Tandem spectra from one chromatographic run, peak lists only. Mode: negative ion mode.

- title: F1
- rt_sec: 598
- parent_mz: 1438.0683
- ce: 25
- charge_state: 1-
78.958 / 41
87.008 / 55
196.041 / 27
229.197 / 63
283.244 / 448
290.089 / 82
327.190 / 50
327.234 / 999
328.237 / 37
418.276 / 72
419.199 / 26
436.284 / 285
545.660 / 26
678.102 / 26
746.516 / 840
747.515 / 55
775.427 / 26
994.456 / 27
//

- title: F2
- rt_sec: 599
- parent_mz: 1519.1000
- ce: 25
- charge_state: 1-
78.958 / 65
229.196 / 57
283.244 / 339
284.248 / 126
327.234 / 999
328.239 / 367
353.922 / 46
436.286 / 210
437.286 / 49
565.870 / 43
567.013 / 44
683.680 / 53
746.513 / 398
747.518 / 322
748.527 / 42
772.531 / 139
773.536 / 112
788.751 / 46
//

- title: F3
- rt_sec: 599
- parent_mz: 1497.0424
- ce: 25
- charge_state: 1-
78.958 / 73
229.198 / 76
283.244 / 407
284.247 / 386
285.251 / 106
301.895 / 105
327.234 / 999
328.238 / 898
329.239 / 339
418.276 / 113
436.286 / 260
437.287 / 265
438.292 / 114
746.521 / 229
747.523 / 605
748.528 / 671
749.527 / 244
1161.678 / 65
//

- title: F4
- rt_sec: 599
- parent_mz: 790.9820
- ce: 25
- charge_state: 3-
168.043 / 17
224.070 / 13
241.218 / 122
242.221 / 15
253.218 / 58
255.234 / 250
256.236 / 21
267.234 / 635
268.238 / 54
269.249 / 22
281.250 / 301
282.252 / 29
329.249 / 20
466.298 / 19
480.311 / 38
730.542 / 999
731.546 / 352
//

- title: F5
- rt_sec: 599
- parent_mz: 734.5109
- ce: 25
227.202 / 999
255.234 / 53
257.228 / 93
268.238 / 46
269.242 / 25
270.244 / 20
271.245 / 28
301.218 / 373
301.256 / 29
301.953 / 30
303.235 / 59
315.234 / 267
436.286 / 58
446.306 / 20
450.301 / 63
464.318 / 54
674.517 / 325
734.513 / 148
//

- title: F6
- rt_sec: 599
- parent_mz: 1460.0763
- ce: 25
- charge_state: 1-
78.958 / 58
237.262 / 47
253.218 / 633
255.233 / 416
279.234 / 999
281.250 / 260
301.871 / 67
714.511 / 788
1396.826 / 72
//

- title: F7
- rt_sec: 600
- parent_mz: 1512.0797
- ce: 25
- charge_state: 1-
78.958 / 27
119.360 / 21
133.290 / 22
196.037 / 33
199.060 / 22
229.197 / 60
281.250 / 116
283.244 / 418
301.956 / 39
303.235 / 225
304.238 / 35
327.234 / 999
418.275 / 75
436.284 / 308
478.297 / 26
746.516 / 785
747.511 / 40
764.530 / 96
//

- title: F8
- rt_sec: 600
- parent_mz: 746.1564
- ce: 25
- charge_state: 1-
78.958 / 12
117.070 / 12
135.117 / 12
140.012 / 41
163.148 / 13
177.164 / 20
191.180 / 14
196.038 / 29
229.196 / 80
249.187 / 20
283.244 / 460
327.234 / 999
418.275 / 91
436.284 / 312
//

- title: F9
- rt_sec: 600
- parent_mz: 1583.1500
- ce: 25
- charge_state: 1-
75.096 / 166
255.234 / 290
267.233 / 811
281.250 / 549
292.612 / 179
303.235 / 999
304.237 / 191
327.236 / 293
329.250 / 658
330.255 / 363
365.823 / 162
419.260 / 184
530.615 / 184
730.536 / 551
731.542 / 475
776.559 / 722
777.567 / 479
889.135 / 192
//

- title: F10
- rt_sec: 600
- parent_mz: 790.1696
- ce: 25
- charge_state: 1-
168.043 / 33
224.070 / 19
241.218 / 187
253.218 / 94
255.203 / 15
255.234 / 391
267.234 / 999
269.250 / 36
281.250 / 417
329.250 / 28
466.296 / 15
480.314 / 44
730.542 / 552
//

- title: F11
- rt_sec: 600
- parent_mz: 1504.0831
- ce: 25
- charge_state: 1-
95.990 / 50
120.434 / 47
214.600 / 148
229.197 / 75
283.244 / 486
301.671 / 57
301.943 / 59
327.234 / 999
418.274 / 90
436.286 / 284
746.516 / 958
836.897 / 67
987.021 / 61
//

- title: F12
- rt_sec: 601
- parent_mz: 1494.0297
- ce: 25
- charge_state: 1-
78.958 / 31
140.011 / 30
177.165 / 21
191.181 / 13
196.038 / 24
229.196 / 65
249.186 / 14
283.244 / 425
284.248 / 49
327.234 / 999
328.238 / 122
329.240 / 19
418.274 / 76
436.285 / 287
437.287 / 31
746.516 / 668
747.519 / 122
748.523 / 71
//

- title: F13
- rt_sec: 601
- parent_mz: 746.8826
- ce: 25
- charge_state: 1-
78.958 / 27
121.101 / 14
133.102 / 14
140.011 / 49
177.164 / 22
191.180 / 22
196.037 / 49
229.197 / 86
239.238 / 23
249.186 / 21
283.244 / 480
284.247 / 55
327.234 / 999
328.238 / 156
418.274 / 113
419.275 / 15
436.285 / 360
437.288 / 40
//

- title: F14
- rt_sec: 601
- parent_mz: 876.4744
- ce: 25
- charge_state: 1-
78.958 / 129
152.996 / 117
164.927 / 302
223.002 / 126
223.965 / 190
241.012 / 519
242.016 / 99
255.233 / 100
281.251 / 167
283.242 / 157
295.266 / 154
307.261 / 104
327.235 / 322
355.266 / 111
457.194 / 498
520.238 / 999
561.361 / 99
655.640 / 109
//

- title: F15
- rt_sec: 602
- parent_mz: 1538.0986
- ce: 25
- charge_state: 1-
78.958 / 47
140.012 / 43
196.037 / 42
229.197 / 62
267.234 / 87
268.238 / 48
281.249 / 68
283.244 / 407
303.235 / 42
327.235 / 999
418.275 / 77
436.285 / 236
730.548 / 28
731.541 / 56
732.539 / 49
746.516 / 696
747.520 / 32
772.539 / 66
//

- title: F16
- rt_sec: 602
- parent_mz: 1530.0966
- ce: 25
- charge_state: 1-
108.836 / 29
120.519 / 30
140.011 / 32
179.839 / 33
229.197 / 71
239.236 / 31
241.684 / 32
261.477 / 35
283.244 / 427
303.233 / 64
327.234 / 999
418.274 / 67
436.286 / 242
462.302 / 46
746.515 / 758
747.525 / 41
772.526 / 91
1155.914 / 36
//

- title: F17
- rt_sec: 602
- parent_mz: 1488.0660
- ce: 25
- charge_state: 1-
140.011 / 55
229.197 / 55
253.219 / 126
255.235 / 54
279.234 / 617
280.237 / 87
281.250 / 318
282.252 / 40
283.245 / 341
327.234 / 999
436.287 / 177
462.302 / 61
714.508 / 53
715.512 / 34
740.526 / 217
741.524 / 35
746.516 / 493
772.532 / 292
//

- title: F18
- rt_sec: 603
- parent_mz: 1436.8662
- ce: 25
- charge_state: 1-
87.008 / 551
92.034 / 142
177.781 / 177
232.779 / 153
290.090 / 999
325.116 / 160
436.277 / 184
489.964 / 154
721.994 / 161
728.331 / 182
1436.859 / 313
//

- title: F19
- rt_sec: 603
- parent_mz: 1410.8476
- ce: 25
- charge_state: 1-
87.008 / 485
97.051 / 135
163.011 / 154
290.089 / 999
390.822 / 140
399.219 / 133
870.391 / 173
1380.250 / 157
1410.847 / 411
//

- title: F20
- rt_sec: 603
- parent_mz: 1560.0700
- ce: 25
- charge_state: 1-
75.737 / 192
78.958 / 402
105.904 / 228
106.770 / 201
125.838 / 196
136.085 / 251
217.868 / 257
265.198 / 227
281.250 / 413
283.266 / 506
327.235 / 999
419.259 / 367
616.182 / 227
691.164 / 250
725.521 / 481
746.520 / 639
812.550 / 347
//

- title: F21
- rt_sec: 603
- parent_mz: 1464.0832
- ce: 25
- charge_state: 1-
78.958 / 44
140.011 / 40
229.196 / 65
279.235 / 32
283.244 / 374
284.248 / 40
327.234 / 999
328.239 / 128
354.223 / 25
379.043 / 27
395.886 / 26
418.275 / 57
436.285 / 262
462.298 / 44
746.516 / 651
747.518 / 112
748.525 / 41
772.529 / 64
//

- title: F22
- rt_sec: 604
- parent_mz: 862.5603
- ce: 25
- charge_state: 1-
78.958 / 41
152.995 / 66
168.043 / 17
241.013 / 20
279.233 / 17
283.269 / 113
285.260 / 57
327.235 / 107
329.250 / 999
355.265 / 31
419.258 / 74
437.268 / 31
472.320 / 40
490.332 / 111
492.348 / 31
775.531 / 62
802.579 / 423
862.558 / 83
//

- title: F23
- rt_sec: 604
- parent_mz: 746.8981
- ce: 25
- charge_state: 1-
78.958 / 25
135.117 / 12
140.011 / 54
177.165 / 21
191.181 / 18
196.038 / 47
229.197 / 78
249.186 / 17
283.208 / 20
283.244 / 454
284.248 / 64
327.234 / 999
328.238 / 165
418.274 / 104
418.331 / 10
419.273 / 19
436.285 / 347
437.288 / 51
//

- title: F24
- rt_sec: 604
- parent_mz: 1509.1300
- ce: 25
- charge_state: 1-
97.255 / 167
227.203 / 338
253.218 / 999
254.219 / 173
255.235 / 566
267.233 / 797
279.234 / 207
281.250 / 516
282.254 / 192
483.279 / 177
504.865 / 186
649.889 / 216
702.551 / 580
703.546 / 399
730.539 / 453
731.548 / 539
//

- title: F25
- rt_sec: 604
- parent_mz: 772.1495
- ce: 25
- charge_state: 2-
140.011 / 20
177.165 / 11
196.038 / 20
229.196 / 61
249.187 / 17
283.244 / 392
327.234 / 999
444.291 / 70
462.301 / 255
//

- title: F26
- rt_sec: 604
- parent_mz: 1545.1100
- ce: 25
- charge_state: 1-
78.958 / 48
140.011 / 60
160.256 / 29
196.038 / 32
229.197 / 84
281.249 / 34
283.244 / 383
284.248 / 113
305.250 / 31
327.234 / 999
328.237 / 318
444.289 / 59
445.293 / 48
462.301 / 260
463.305 / 103
701.534 / 31
772.532 / 506
773.535 / 543
//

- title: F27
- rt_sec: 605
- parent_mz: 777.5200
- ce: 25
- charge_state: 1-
253.218 / 435
254.221 / 278
255.233 / 212
256.237 / 116
269.249 / 532
270.253 / 320
281.249 / 88
283.242 / 219
284.246 / 217
303.234 / 999
304.237 / 750
327.234 / 460
328.237 / 465
329.250 / 349
330.253 / 269
490.332 / 85
491.335 / 135
717.529 / 246
//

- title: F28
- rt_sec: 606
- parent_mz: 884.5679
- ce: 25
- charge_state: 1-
112.985 / 999
193.416 / 27
217.154 / 34
302.489 / 31
557.113 / 29
//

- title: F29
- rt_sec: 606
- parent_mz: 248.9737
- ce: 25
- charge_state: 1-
243.155 / 6
248.974 / 999
//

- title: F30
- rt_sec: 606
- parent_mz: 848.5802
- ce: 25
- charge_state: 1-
107.894 / 102
161.109 / 97
281.250 / 230
283.244 / 439
297.280 / 231
301.898 / 137
325.280 / 105
327.234 / 999
478.339 / 275
479.045 / 110
788.565 / 736
848.584 / 165
//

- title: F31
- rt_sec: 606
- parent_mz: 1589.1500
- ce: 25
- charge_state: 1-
77.602 / 69
81.752 / 64
82.182 / 75
102.433 / 69
112.288 / 67
267.234 / 999
268.238 / 180
268.598 / 68
281.250 / 861
282.254 / 154
756.559 / 585
757.560 / 552
1199.426 / 74
1438.858 / 76
1517.013 / 86
//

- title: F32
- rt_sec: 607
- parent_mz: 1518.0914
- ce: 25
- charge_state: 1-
78.958 / 57
91.834 / 32
119.708 / 34
122.089 / 33
171.599 / 31
229.197 / 55
281.250 / 57
283.244 / 372
297.225 / 34
300.986 / 33
327.234 / 999
328.236 / 50
418.276 / 48
436.282 / 178
462.301 / 109
746.517 / 446
772.529 / 257
857.086 / 34
//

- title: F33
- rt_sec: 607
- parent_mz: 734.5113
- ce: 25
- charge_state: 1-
78.958 / 23
140.012 / 33
196.039 / 24
203.181 / 28
223.172 / 23
227.202 / 428
255.235 / 23
257.229 / 232
301.218 / 999
301.954 / 38
303.235 / 42
315.236 / 47
432.292 / 72
450.300 / 194
464.318 / 26
563.582 / 21
674.516 / 137
734.515 / 222
//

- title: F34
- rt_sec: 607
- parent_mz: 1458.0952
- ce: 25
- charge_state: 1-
90.012 / 22
140.012 / 41
229.280 / 26
253.217 / 36
279.234 / 999
279.268 / 52
280.238 / 39
281.250 / 603
282.254 / 31
335.652 / 28
478.297 / 69
733.521 / 24
740.528 / 480
741.536 / 40
//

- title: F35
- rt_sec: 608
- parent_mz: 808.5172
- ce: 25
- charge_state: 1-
196.039 / 47
212.234 / 54
226.279 / 42
253.218 / 263
267.235 / 59
279.234 / 999
281.250 / 742
301.949 / 76
393.965 / 48
489.100 / 59
595.321 / 56
702.548 / 160
740.526 / 424
//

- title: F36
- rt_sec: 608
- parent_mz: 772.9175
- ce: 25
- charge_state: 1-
78.958 / 26
140.011 / 54
175.149 / 14
177.165 / 32
191.180 / 18
196.038 / 49
229.197 / 82
249.187 / 14
265.256 / 15
283.244 / 481
284.247 / 46
327.234 / 999
328.238 / 136
401.247 / 13
444.290 / 104
445.294 / 17
462.302 / 301
463.303 / 53
//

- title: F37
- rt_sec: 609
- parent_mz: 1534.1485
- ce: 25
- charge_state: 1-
120.122 / 49
253.218 / 962
254.220 / 53
257.227 / 53
267.234 / 723
279.235 / 242
281.249 / 999
301.216 / 52
302.224 / 66
303.233 / 121
466.330 / 81
699.503 / 52
702.547 / 790
728.561 / 88
740.524 / 101
756.558 / 867
757.560 / 60
765.529 / 81
//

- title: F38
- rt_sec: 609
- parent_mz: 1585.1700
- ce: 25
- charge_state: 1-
134.639 / 132
140.129 / 115
163.902 / 118
205.865 / 136
253.218 / 123
267.234 / 625
281.249 / 616
282.253 / 153
286.267 / 127
303.233 / 999
304.238 / 403
342.673 / 130
486.558 / 133
752.562 / 370
753.566 / 598
756.557 / 317
757.562 / 381
1111.834 / 120
//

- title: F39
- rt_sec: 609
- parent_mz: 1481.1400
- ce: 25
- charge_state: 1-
81.025 / 42
253.218 / 999
254.222 / 313
273.307 / 45
279.234 / 45
283.267 / 54
301.221 / 172
301.905 / 69
303.236 / 53
361.093 / 35
466.333 / 57
467.336 / 62
702.547 / 591
703.551 / 603
764.529 / 98
765.539 / 47
1193.198 / 49
1204.837 / 39
//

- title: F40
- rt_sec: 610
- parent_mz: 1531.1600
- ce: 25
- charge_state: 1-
152.996 / 66
253.218 / 999
254.221 / 189
279.234 / 108
281.247 / 64
283.268 / 100
301.218 / 90
303.234 / 789
304.238 / 179
327.233 / 91
466.331 / 125
557.128 / 60
702.549 / 395
703.550 / 296
726.535 / 101
752.565 / 420
753.569 / 428
764.531 / 79
//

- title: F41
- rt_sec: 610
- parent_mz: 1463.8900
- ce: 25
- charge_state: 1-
87.008 / 589
89.024 / 110
101.024 / 159
142.052 / 135
283.242 / 247
290.089 / 999
291.093 / 154
301.954 / 125
303.235 / 373
327.234 / 946
436.286 / 208
722.517 / 181
746.516 / 793
748.536 / 150
792.838 / 113
1085.449 / 103
1127.569 / 117
1463.884 / 348
//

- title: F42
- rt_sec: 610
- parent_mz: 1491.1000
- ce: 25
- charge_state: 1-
78.958 / 99
229.197 / 113
283.245 / 448
284.248 / 157
303.234 / 489
304.240 / 123
327.235 / 999
328.239 / 370
444.290 / 105
462.304 / 142
544.462 / 113
552.009 / 104
723.519 / 117
746.516 / 119
747.521 / 122
748.542 / 138
772.529 / 458
773.533 / 473
//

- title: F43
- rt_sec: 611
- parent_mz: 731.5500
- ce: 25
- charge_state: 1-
168.043 / 55
224.069 / 25
241.217 / 94
242.222 / 54
253.218 / 277
254.222 / 260
255.234 / 471
256.237 / 285
267.234 / 999
268.237 / 699
269.250 / 78
270.253 / 47
281.249 / 129
282.253 / 117
345.183 / 15
481.316 / 41
731.549 / 335
//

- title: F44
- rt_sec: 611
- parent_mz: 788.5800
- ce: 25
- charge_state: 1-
253.218 / 999
279.233 / 34
280.237 / 47
281.249 / 58
327.234 / 18
474.340 / 24
492.347 / 68
728.562 / 380
//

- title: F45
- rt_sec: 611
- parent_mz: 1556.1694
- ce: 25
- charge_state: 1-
99.438 / 49
145.791 / 48
198.513 / 51
253.218 / 999
254.223 / 73
279.237 / 92
303.234 / 746
327.236 / 108
329.250 / 280
466.333 / 122
702.545 / 448
728.560 / 261
752.567 / 210
778.578 / 543
1401.208 / 75
//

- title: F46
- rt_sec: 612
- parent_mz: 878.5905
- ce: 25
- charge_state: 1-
108.098 / 121
174.958 / 145
201.040 / 134
244.837 / 125
281.249 / 203
283.268 / 999
301.900 / 229
327.234 / 758
329.251 / 419
355.268 / 205
522.243 / 137
818.570 / 660
//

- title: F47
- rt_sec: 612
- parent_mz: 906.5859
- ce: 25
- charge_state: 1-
87.114 / 35
96.855 / 34
112.985 / 999
127.894 / 37
183.152 / 36
256.308 / 36
723.582 / 45
//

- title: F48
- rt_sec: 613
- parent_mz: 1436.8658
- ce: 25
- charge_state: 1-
87.008 / 566
101.024 / 250
174.001 / 163
260.920 / 180
278.969 / 162
280.334 / 176
290.090 / 999
634.870 / 201
955.635 / 175
972.859 / 165
1436.875 / 235
//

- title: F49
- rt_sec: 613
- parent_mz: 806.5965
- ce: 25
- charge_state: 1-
103.052 / 23
225.224 / 30
255.234 / 51
267.235 / 31
269.250 / 40
271.229 / 999
281.250 / 81
303.234 / 77
329.250 / 115
330.255 / 97
331.256 / 72
347.253 / 26
422.671 / 33
609.262 / 28
670.276 / 35
746.570 / 127
781.372 / 27
806.593 / 67
//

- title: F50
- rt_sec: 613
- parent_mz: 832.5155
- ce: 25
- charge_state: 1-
81.887 / 65
112.985 / 216
140.011 / 73
255.234 / 116
257.229 / 198
281.249 / 115
283.266 / 514
301.218 / 999
301.255 / 82
303.233 / 108
329.250 / 200
336.734 / 73
375.872 / 60
480.318 / 91
540.780 / 87
764.528 / 501
772.559 / 81
//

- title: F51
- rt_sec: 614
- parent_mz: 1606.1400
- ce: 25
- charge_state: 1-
78.958 / 61
152.996 / 95
223.002 / 86
241.012 / 378
279.232 / 64
283.266 / 279
284.271 / 57
301.950 / 75
303.235 / 258
305.250 / 315
306.255 / 104
329.251 / 87
419.256 / 170
581.308 / 96
752.564 / 139
778.583 / 100
887.569 / 918
888.574 / 999
//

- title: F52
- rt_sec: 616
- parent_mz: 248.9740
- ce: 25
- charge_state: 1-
248.974 / 999
//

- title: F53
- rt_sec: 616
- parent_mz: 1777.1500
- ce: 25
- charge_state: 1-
78.958 / 102
87.597 / 44
91.421 / 50
91.894 / 43
152.996 / 80
183.925 / 48
223.002 / 63
241.012 / 284
283.266 / 261
284.268 / 49
305.249 / 320
306.256 / 82
419.259 / 115
581.316 / 99
582.317 / 69
692.867 / 52
887.567 / 999
888.572 / 996
//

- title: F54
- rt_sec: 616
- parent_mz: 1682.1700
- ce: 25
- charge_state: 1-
135.432 / 74
152.995 / 73
157.342 / 77
207.743 / 76
241.013 / 291
283.266 / 271
301.872 / 100
301.902 / 81
301.964 / 91
305.249 / 251
306.251 / 73
374.416 / 88
419.258 / 158
434.372 / 77
593.186 / 74
887.567 / 999
888.575 / 819
1162.783 / 85
//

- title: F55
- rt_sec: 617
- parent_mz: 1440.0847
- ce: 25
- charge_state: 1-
78.958 / 15
85.871 / 15
145.037 / 17
253.219 / 86
259.244 / 79
301.946 / 22
303.234 / 999
304.235 / 22
418.274 / 50
436.285 / 147
672.505 / 35
722.517 / 427
1385.387 / 17
//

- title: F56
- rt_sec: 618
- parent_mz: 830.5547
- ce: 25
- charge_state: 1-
112.985 / 422
168.043 / 65
224.069 / 31
255.234 / 356
256.237 / 296
257.240 / 107
279.234 / 45
280.237 / 41
281.250 / 70
282.254 / 29
305.250 / 783
306.253 / 999
307.256 / 393
480.312 / 34
481.317 / 60
482.317 / 53
769.567 / 51
770.565 / 607
//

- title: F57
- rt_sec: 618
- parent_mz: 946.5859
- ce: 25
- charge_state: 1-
81.028 / 52
112.985 / 999
174.956 / 97
243.202 / 58
390.252 / 61
//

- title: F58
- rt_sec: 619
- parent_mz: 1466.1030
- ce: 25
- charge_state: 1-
253.219 / 77
259.244 / 55
281.249 / 23
299.802 / 17
303.234 / 999
304.238 / 56
305.247 / 18
329.251 / 117
418.274 / 46
436.283 / 137
513.759 / 16
672.506 / 34
722.518 / 408
723.523 / 48
724.521 / 23
748.536 / 69
1294.828 / 16
1358.639 / 18
//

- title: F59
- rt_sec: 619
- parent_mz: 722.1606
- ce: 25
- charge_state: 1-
78.958 / 11
140.011 / 17
196.038 / 18
205.196 / 17
259.244 / 76
303.234 / 999
418.274 / 49
436.285 / 143
//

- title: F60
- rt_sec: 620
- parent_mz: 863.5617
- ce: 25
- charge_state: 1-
78.958 / 63
152.996 / 116
223.001 / 75
241.012 / 304
255.233 / 80
281.250 / 209
283.265 / 245
309.281 / 97
311.276 / 67
312.280 / 54
355.266 / 460
356.269 / 389
419.258 / 135
464.318 / 66
465.317 / 78
581.310 / 76
803.580 / 362
863.570 / 999
//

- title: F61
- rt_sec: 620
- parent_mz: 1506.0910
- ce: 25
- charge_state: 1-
78.958 / 21
121.394 / 15
122.845 / 15
137.519 / 16
248.507 / 17
253.218 / 223
259.244 / 49
278.394 / 17
279.234 / 47
303.234 / 999
383.307 / 17
418.276 / 55
436.284 / 152
672.498 / 51
702.549 / 34
722.516 / 465
728.562 / 51
861.853 / 19
//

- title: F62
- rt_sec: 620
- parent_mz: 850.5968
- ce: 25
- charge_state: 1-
124.022 / 38
255.235 / 51
267.232 / 53
283.242 / 177
285.259 / 45
292.127 / 42
297.281 / 69
321.166 / 40
327.234 / 454
329.250 / 999
343.725 / 40
399.930 / 46
410.822 / 43
478.332 / 132
480.349 / 70
751.401 / 50
790.582 / 697
//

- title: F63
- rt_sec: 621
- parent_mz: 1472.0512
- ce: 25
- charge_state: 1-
78.958 / 38
140.011 / 22
196.038 / 14
253.218 / 21
259.243 / 89
267.234 / 27
281.249 / 17
285.261 / 29
301.953 / 18
303.234 / 999
304.238 / 22
329.250 / 579
418.277 / 49
436.285 / 197
462.302 / 41
722.516 / 299
723.516 / 18
748.532 / 356
//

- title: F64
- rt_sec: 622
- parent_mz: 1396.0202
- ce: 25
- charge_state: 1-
103.024 / 33
136.988 / 25
253.218 / 901
259.243 / 63
303.234 / 999
303.273 / 48
418.275 / 68
436.285 / 185
672.503 / 311
689.864 / 32
722.516 / 443
726.283 / 27
770.294 / 35
1004.424 / 29
//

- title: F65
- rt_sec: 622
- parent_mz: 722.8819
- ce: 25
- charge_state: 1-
78.958 / 13
140.011 / 21
196.038 / 19
205.196 / 16
239.238 / 12
259.244 / 77
260.247 / 10
303.234 / 999
304.238 / 123
418.275 / 44
436.285 / 147
437.290 / 16
//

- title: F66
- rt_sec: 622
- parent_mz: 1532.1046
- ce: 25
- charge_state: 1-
200.391 / 24
217.849 / 32
253.218 / 114
259.245 / 73
279.234 / 67
284.488 / 30
301.945 / 37
301.968 / 23
303.234 / 999
329.249 / 229
336.404 / 26
357.992 / 23
418.276 / 51
436.287 / 140
492.350 / 24
722.517 / 343
728.565 / 62
748.535 / 133
//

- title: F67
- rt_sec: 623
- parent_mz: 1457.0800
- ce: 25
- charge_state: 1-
78.958 / 20
139.858 / 13
140.011 / 20
196.039 / 16
213.247 / 14
253.218 / 40
259.244 / 68
260.248 / 21
303.234 / 999
304.237 / 328
333.890 / 13
418.277 / 31
436.285 / 134
437.291 / 45
521.166 / 13
722.515 / 304
723.519 / 270
910.785 / 14
//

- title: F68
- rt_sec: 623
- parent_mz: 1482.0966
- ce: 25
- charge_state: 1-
78.958 / 35
140.012 / 27
241.218 / 39
253.218 / 103
255.234 / 45
259.245 / 70
285.260 / 59
303.234 / 999
304.236 / 23
329.250 / 960
418.271 / 65
436.285 / 206
444.291 / 23
462.302 / 60
718.542 / 31
722.517 / 243
748.531 / 720
749.533 / 43
//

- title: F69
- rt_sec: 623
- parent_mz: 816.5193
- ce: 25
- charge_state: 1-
168.043 / 58
241.218 / 40
253.218 / 49
255.234 / 915
267.234 / 425
269.249 / 50
279.234 / 256
280.238 / 105
281.250 / 393
285.259 / 35
293.250 / 999
303.234 / 187
307.266 / 34
329.250 / 324
436.285 / 48
480.313 / 38
748.530 / 172
756.560 / 803
//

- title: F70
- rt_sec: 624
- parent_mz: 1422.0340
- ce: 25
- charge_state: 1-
139.063 / 48
140.011 / 51
237.263 / 51
241.871 / 47
253.218 / 999
301.845 / 55
303.234 / 618
329.250 / 387
334.835 / 63
418.274 / 60
436.286 / 187
458.986 / 66
672.502 / 154
698.518 / 162
722.521 / 156
748.533 / 301
//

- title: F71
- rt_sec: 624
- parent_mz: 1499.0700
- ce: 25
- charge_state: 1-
78.958 / 55
140.011 / 47
253.218 / 49
259.245 / 50
281.248 / 52
285.260 / 61
303.234 / 641
304.240 / 196
305.250 / 80
329.250 / 999
330.254 / 313
418.271 / 47
436.285 / 119
437.293 / 58
462.301 / 50
463.307 / 53
748.534 / 427
749.535 / 518
//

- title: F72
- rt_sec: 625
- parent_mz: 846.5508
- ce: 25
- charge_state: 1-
112.985 / 999
224.071 / 22
255.234 / 28
281.250 / 169
357.280 / 127
391.466 / 24
709.255 / 26
786.159 / 25
//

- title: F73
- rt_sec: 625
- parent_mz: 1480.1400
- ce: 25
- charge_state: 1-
255.235 / 50
259.245 / 62
267.235 / 61
285.260 / 62
301.900 / 115
303.234 / 887
304.238 / 269
327.234 / 81
329.250 / 999
330.254 / 307
436.286 / 123
462.300 / 62
715.579 / 74
716.575 / 73
748.532 / 653
749.536 / 686
919.286 / 48
1421.080 / 50
//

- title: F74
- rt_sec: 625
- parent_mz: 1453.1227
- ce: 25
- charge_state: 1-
137.946 / 22
255.233 / 69
257.938 / 29
259.244 / 68
267.232 / 34
303.234 / 999
304.238 / 67
329.249 / 90
330.254 / 39
341.768 / 28
436.284 / 130
722.518 / 430
723.525 / 50
742.922 / 26
748.535 / 44
749.538 / 62
//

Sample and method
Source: Homo sapiens
Acquired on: ABI Sciex 6600 TripleTOF
Material: Cultured cells
Genotype: circLARP2 knockout
Strain: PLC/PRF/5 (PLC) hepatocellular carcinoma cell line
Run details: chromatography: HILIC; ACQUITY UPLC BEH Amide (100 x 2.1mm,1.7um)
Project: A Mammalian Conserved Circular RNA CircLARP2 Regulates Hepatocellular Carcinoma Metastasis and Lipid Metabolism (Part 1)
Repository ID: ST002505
